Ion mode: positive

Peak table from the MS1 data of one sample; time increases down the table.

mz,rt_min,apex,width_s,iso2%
771.803,0.72,5.6e1,3,-
116.985,0.72,4.8e1,4,-
474.818,0.72,4.7e1,3,-
694.785,0.72,4.6e1,2,-
675.803,0.72,4.4e1,2,-
885.767,0.72,4.1e1,3,-
713.776,0.72,3.9e1,3,-
151.952,0.72,3.7e1,3,-
743.787,0.72,3.5e1,3,-
524.886,0.73,1.2e2,4,-
313.911,0.73,1.1e2,4,-
644.832,0.73,1.0e2,3,-
674.812,0.73,1.0e2,4,-
123.042,0.73,9.1e1,4,-
466.860,0.73,8.8e1,4,-
786.780,0.73,8.7e1,3,-
270.944,0.73,8.6e1,3,-
263.930,0.73,8.6e1,3,-
659.830,0.73,8.4e1,3,-
296.939,0.73,7.1e1,3,-
222.906,0.73,6.5e1,3,-
610.860,0.73,6.3e1,2,-
130.966,0.73,6.2e1,31,-
149.956,0.73,6.2e1,4,-
132.999,0.73,5.9e1,4,-
785.784,0.73,5.9e1,3,-
130.018,0.73,5.5e1,4,-
356.912,0.73,5.5e1,4,-
802.756,0.73,5.3e1,3,-
682.789,0.73,5.2e1,3,-
683.800,0.73,5.1e1,3,-
255.940,0.73,5.0e1,3,-
224.904,0.73,5.0e1,3,-
467.863,0.73,4.6e1,3,-
678.799,0.73,4.4e1,3,-
689.778,0.73,4.4e1,3,-
451.877,0.73,3.9e1,4,-
884.756,0.73,3.9e1,3,-
915.743,0.73,3.8e1,3,-
267.925,0.73,3.7e1,4,-
903.740,0.73,3.6e1,3,-
450.871,0.74,5.3e1,3,-
600.803,0.74,5.0e1,3,-
498.885,0.74,4.8e1,3,-
156.014,0.74,3.7e1,4,-
704.778,0.74,3.5e1,3,-
798.578,0.79,1.1e2,2,-
274.870,0.79,9.9e1,2,-
714.628,0.79,9.6e1,2,-
729.715,0.83,1.4e2,2,-
131.054,0.84,1.3e2,3,-
184.073,0.84,8.1e1,4,-
105.111,0.85,1.3e2,3,-
104.356,0.85,8.4e1,2,-
104.401,0.85,5.4e1,2,-
102.054,0.86,1.1e2,3,-
252.969,0.86,5.9e1,3,-
120.066,0.86,4.9e1,4,-
189.133,0.87,3.7e1,4,-
301.038,0.89,1.0e2,6,-
605.003,0.89,4.9e1,4,-
379.052,0.89,4.3e1,5,-
323.070,0.90,1.1e2,3,-
203.148,0.92,1.1e2,2,-
265.009,0.92,5.3e1,6,-
1047.238,0.93,1.4e2,2,-
679.247,0.93,1.4e2,2,-
145.050,0.93,1.1e2,3,-
448.154,0.93,9.5e1,3,-
475.164,0.93,5.6e1,3,-
610.186,0.93,5.2e1,2,-
277.096,0.93,4.9e1,2,-
246.058,0.93,4.8e1,3,-
279.041,0.93,4.6e1,4,-
613.155,0.93,4.3e1,4,-
197.046,0.94,1.4e2,3,-
770.090,0.94,1.3e2,3,-
163.059,0.94,1.2e2,4,-
119.017,0.94,1.2e2,3,-
112.075,0.94,9.1e1,2,-
638.186,0.94,6.4e1,3,-
1054.127,0.94,6.2e1,3,-
522.183,0.94,6.1e1,3,-
948.101,0.94,5.9e1,3,-
157.014,0.94,4.9e1,5,-
542.050,0.94,4.1e1,3,-
247.045,0.94,4.1e1,4,-
970.085,0.95,1.1e2,3,-
810.051,0.95,7.5e1,3,-
249.032,0.95,5.4e1,5,-
219.099,0.95,5.4e1,3,-
396.028,0.95,4.6e1,4,-
972.074,0.96,4.4e1,4,-
467.947,0.96,1.4e2,5,-
892.930,0.96,7.5e1,4,-
575.044,0.96,6.3e1,5,-
737.065,0.96,5.8e1,5,-
482.014,0.96,4.0e1,3,-
531.045,0.96,3.8e1,5,-
574.053,0.97,7.5e1,4,-
854.974,0.97,5.7e1,4,-
872.935,0.97,3.8e1,6,-
460.191,0.98,7.2e1,4,-
277.025,0.99,8.9e1,13,-
870.941,0.99,7.2e1,6,-
810.035,0.99,3.9e1,3,-
649.997,1.00,5.1e1,6,-
435.942,1.01,6.4e1,7,-
230.987,1.01,8.5e1,11,-
624.012,1.03,4.1e1,9,-
466.964,1.03,3.5e1,2,-
577.978,1.04,3.8e1,5,-
318.033,1.07,8.2e1,6,-
263.085,1.07,6.3e1,9,-
157.011,1.07,4.1e1,12,-
649.988,1.10,5.7e1,9,-
387.937,1.11,3.5e1,6,-
577.969,1.12,4.8e1,6,-
543.107,1.14,8.8e1,5,-
318.032,1.15,8.5e1,10,-
735.056,1.15,6.9e1,8,-
619.990,1.15,4.1e1,6,-
427.983,1.16,4.1e1,7,-
443.957,1.18,6.4e1,4,-
294.095,1.18,5.5e1,7,-
387.930,1.18,4.7e1,8,-
363.002,1.18,5.0e1,5,-
333.998,1.19,5.1e1,17,-
340.071,1.20,4.2e1,9,-
233.055,1.20,3.5e1,11,-
332.991,1.23,4.2e1,14,-
277.020,1.23,4.0e1,6,-
175.119,1.28,3.6e1,8,-
277.026,1.30,1.3e2,5,-
130.085,1.30,1.3e2,3,-
219.095,1.30,1.2e2,2,-
115.038,1.30,4.4e1,4,-
649.999,1.33,3.5e1,6,-
128.948,1.33,3.5e1,9,-
130.041,1.34,9.6e1,4,-
158.961,1.37,6.2e1,15,-
649.986,1.40,3.6e1,7,-
427.986,1.40,3.8e1,3,-
150.056,1.42,1.2e2,7,-
133.032,1.43,7.6e1,6,-
233.056,1.44,9.9e1,7,-
294.095,1.44,6.4e1,12,-
251.066,1.45,8.8e1,6,-
162.021,1.45,8.1e1,8,-
340.074,1.45,8.0e1,9,-
751.021,1.45,7.6e1,5,-
750.010,1.45,6.1e1,7,-
974.171,1.45,3.9e1,7,-
1142.030,1.45,3.6e1,3,-
750.021,1.45,8.1e1,4,-
1140.052,1.45,7.5e1,6,-
1139.046,1.45,4.7e1,4,-
386.928,1.45,4.6e1,10,-
974.158,1.45,4.4e1,5,-
357.980,1.45,4.3e1,8,-
698.114,1.46,5.0e1,6,-
617.150,1.46,3.9e1,4,-
362.995,1.47,7.8e1,9,-
314.946,1.47,4.6e1,9,-
308.514,1.47,3.8e1,6,-
664.083,1.48,9.8e1,6,-
445.955,1.48,3.5e1,5,-
664.094,1.49,1.0e2,5,-
1053.117,1.49,4.6e1,5,-
292.077,1.51,1.2e2,10,-
158.963,1.51,5.2e1,5,-
158.959,1.51,5.2e1,9,-
524.039,1.51,4.1e1,3,-
393.974,1.52,5.1e1,7,-
437.954,1.53,3.7e1,5,-
635.975,1.55,7.3e1,9,47
139.002,1.55,6.6e1,7,-
287.966,1.55,3.7e1,9,-
129.017,1.56,7.2e1,7,-
196.045,1.56,3.8e1,7,-
392.969,1.56,5.1e1,11,-
831.982,1.56,3.7e1,4,-
606.005,1.57,6.6e1,12,-
819.998,1.58,3.7e1,6,-
280.081,1.59,8.2e1,7,-
363.993,1.59,3.7e1,5,-
332.991,1.60,8.0e1,7,-
334.003,1.61,7.5e1,5,-
332.986,1.61,7.1e1,7,-
707.056,1.61,3.7e1,7,-
349.051,1.61,3.5e1,9,-
318.032,1.62,1.1e2,10,-
723.022,1.62,8.4e1,8,-
870.939,1.62,6.3e1,11,-
722.019,1.62,5.6e1,9,-
693.053,1.62,5.0e1,5,-
869.931,1.62,5.0e1,8,-
390.043,1.64,9.6e1,7,-
803.020,1.64,9.1e1,9,-
669.108,1.64,6.6e1,8,-
831.974,1.64,6.1e1,7,-
445.954,1.64,4.5e1,11,-
869.918,1.64,4.3e1,6,-
851.008,1.64,4.2e1,6,-
589.973,1.64,3.5e1,7,-
699.112,1.65,8.0e1,8,-
735.023,1.65,7.9e1,11,-
427.985,1.65,7.2e1,9,-
832.986,1.65,6.5e1,7,64
752.031,1.65,6.2e1,7,-
753.028,1.65,5.9e1,7,-
805.015,1.65,3.8e1,6,-
350.044,1.65,3.6e1,7,-
669.929,1.65,3.6e1,6,-
442.956,1.65,3.6e1,8,-
387.931,1.66,1.0e2,6,-
737.050,1.66,5.9e1,5,-
752.016,1.66,4.6e1,6,-
850.002,1.67,1.0e2,6,57
387.937,1.67,9.0e1,13,-
362.996,1.67,1.1e2,10,-
386.927,1.67,9.4e1,11,-
848.999,1.67,7.3e1,9,-
326.959,1.68,6.6e1,6,-
364.006,1.68,4.8e1,4,-
314.941,1.69,4.7e1,10,-
211.961,1.70,8.8e1,8,-
228.966,1.70,7.6e1,9,-
357.978,1.70,5.4e1,10,-
298.002,1.70,3.6e1,6,-
294.096,1.71,3.6e1,5,-
256.964,1.72,4.3e1,4,-
228.005,1.72,3.7e1,5,-
436.123,1.73,3.6e1,8,-
141.958,1.78,1.4e2,31,-
130.047,1.79,8.2e1,5,-
293.023,1.79,3.6e1,4,-
408.097,1.82,3.7e1,8,-
173.137,1.83,1.3e2,4,-
186.957,1.83,3.9e1,11,-
919.257,1.83,3.5e1,2,-
322.099,1.84,5.4e1,6,-
309.016,1.84,5.2e1,3,-
471.098,1.84,3.7e1,2,-
231.079,1.84,3.5e1,3,-
482.087,1.86,8.6e1,3,-
349.081,1.86,5.8e1,4,-
101.022,1.87,8.8e1,4,-
136.075,1.87,6.8e1,4,-
349.075,1.87,4.1e1,5,-
298.559,1.87,4.1e1,4,-
355.064,1.88,8.0e1,4,-
312.123,1.88,7.3e1,4,-
538.103,1.88,5.9e1,3,-
165.053,1.89,1.2e2,4,-
364.104,1.89,9.1e1,7,-
147.042,1.89,4.5e1,4,-
313.032,1.89,4.2e1,4,-
188.997,1.89,4.0e1,4,-
166.068,1.89,7.0e1,4,-
113.023,1.89,6.1e1,4,-
158.002,1.90,6.7e1,15,-
241.150,1.92,4.9e1,13,-
186.953,1.94,4.3e1,4,-
414.150,1.95,7.3e1,3,-
119.015,1.96,4.7e1,3,-
210.059,1.97,1.1e2,4,-
372.103,1.97,1.1e2,3,-
425.014,1.97,5.0e1,4,-
130.007,1.98,3.5e1,6,-
122.068,2.00,5.2e1,3,-
138.090,2.00,1.1e2,4,-
186.956,2.00,4.7e1,5,-
412.147,2.01,1.1e2,3,-
143.036,2.02,4.3e1,4,-
158.004,2.03,7.3e1,3,-
757.196,2.03,3.6e1,7,-
147.049,2.04,4.9e1,4,-
147.045,2.05,4.0e1,3,-
392.101,2.05,6.4e1,3,-
162.055,2.06,5.2e1,2,-
457.972,2.07,5.9e1,4,-
1225.328,2.09,3.8e1,11,-
158.002,2.10,8.1e1,9,-
919.253,2.10,4.7e1,16,-
128.950,2.11,5.9e1,26,-
613.168,2.11,6.4e1,11,-
186.956,2.11,4.8e1,7,-
113.963,2.13,1.2e2,28,-
130.966,2.18,7.6e1,20,-
286.088,2.19,4.6e1,3,-
429.965,2.20,6.2e1,7,-
349.013,2.20,3.8e1,3,-
350.012,2.20,3.5e1,2,-
590.010,2.21,1.1e2,6,21
720.036,2.21,1.0e2,6,-
723.046,2.21,4.7e1,4,-
1093.079,2.22,6.7e1,5,-
1146.070,2.22,4.9e1,4,-
771.089,2.22,4.9e1,3,-
785.026,2.22,4.2e1,5,-
587.170,2.22,6.7e1,4,-
1415.193,2.22,6.2e1,4,-
1547.085,2.22,5.6e1,4,-
1517.101,2.22,4.9e1,4,58
1788.211,2.22,4.5e1,3,-
1226.071,2.22,4.3e1,4,-
1174.025,2.22,3.9e1,3,-
1510.131,2.22,3.8e1,3,-
1438.168,2.22,3.5e1,3,-
721.042,2.23,1.3e2,5,-
132.379,2.23,1.3e2,3,-
689.075,2.23,1.3e2,4,-
1120.109,2.23,1.2e2,3,-
705.073,2.23,1.1e2,5,-
1493.139,2.23,9.8e1,3,-
1467.106,2.23,9.2e1,4,-
931.023,2.23,9.0e1,4,43
609.074,2.23,7.7e1,4,-
145.050,2.23,7.6e1,5,-
1122.101,2.23,6.5e1,3,-
1546.045,2.23,5.0e1,5,-
671.121,2.23,4.7e1,3,-
411.992,2.23,4.5e1,5,-
1470.123,2.23,4.2e1,3,-
1437.146,2.23,4.1e1,5,-
1868.194,2.23,3.7e1,4,-
1430.212,2.23,3.6e1,3,-
1144.070,2.24,1.1e2,4,-
376.047,2.24,8.6e1,4,-
1093.059,2.24,8.0e1,5,-
1097.065,2.24,6.7e1,4,-
764.111,2.24,5.6e1,3,-
1137.142,2.24,5.4e1,3,-
684.157,2.24,4.7e1,2,-
127.039,2.24,4.2e1,5,-
1064.116,2.25,7.1e1,5,-
316.077,2.25,4.9e1,5,-
479.040,2.27,3.7e1,5,-
318.052,2.27,1.1e2,6,-
426.963,2.27,5.8e1,6,-
613.173,2.30,4.1e1,5,-
286.134,2.33,6.9e1,4,-
348.005,2.33,4.1e1,3,-
186.954,2.33,5.4e1,5,-
386.119,2.35,7.6e1,2,-
308.102,2.36,4.5e1,3,-
186.958,2.37,6.4e1,9,-
227.075,2.38,8.0e1,2,-
180.064,2.38,6.9e1,3,-
209.039,2.39,1.2e2,4,-
181.058,2.39,4.3e1,3,-
117.036,2.40,1.4e2,4,-
381.054,2.40,5.3e1,4,-
275.991,2.40,5.2e1,4,-
163.041,2.41,9.5e1,4,-
197.044,2.41,6.6e1,3,-
251.007,2.41,3.6e1,3,-
514.137,2.43,1.3e2,2,-
357.989,2.44,7.6e1,2,-
329.049,2.44,7.6e1,4,-
125.023,2.44,7.4e1,3,-
138.054,2.44,4.7e1,3,-
143.035,2.45,4.5e1,6,-
391.074,2.46,7.9e1,2,-
158.000,2.50,8.8e1,8,-
311.068,2.51,1.2e2,4,-
223.050,2.51,7.8e1,3,-
517.955,2.51,3.9e1,4,-
127.039,2.52,1.3e2,4,-
327.042,2.52,8.8e1,3,-
385.097,2.52,8.1e1,4,-
109.027,2.52,5.6e1,3,-
334.140,2.52,4.1e1,3,-
343.003,2.52,3.6e1,4,-
178.049,2.55,7.9e1,3,-
121.083,2.55,9.3e1,2,-
485.192,2.55,4.5e1,3,-
404.137,2.57,3.7e1,3,-
111.018,2.58,3.6e1,11,-
358.083,2.60,6.6e1,7,-
158.079,2.63,1.1e2,4,-
341.040,2.63,6.9e1,4,-
137.022,2.64,8.4e1,3,-
412.020,2.64,4.8e1,4,-
195.118,2.65,4.2e1,3,-
231.049,2.66,6.9e1,2,-
127.038,2.66,6.3e1,4,-
162.054,2.66,3.8e1,3,-
102.013,2.71,4.2e1,23,-
130.008,2.71,4.3e1,38,-
282.973,2.73,6.6e1,3,-
228.048,2.73,4.3e1,4,-
253.062,2.75,5.3e1,3,-
186.952,2.77,5.9e1,5,-
141.958,2.78,1.2e2,63,-
341.122,2.78,3.8e1,3,-
439.203,2.81,4.4e1,3,-
326.077,2.81,4.3e1,3,-
534.004,2.82,1.3e2,2,32
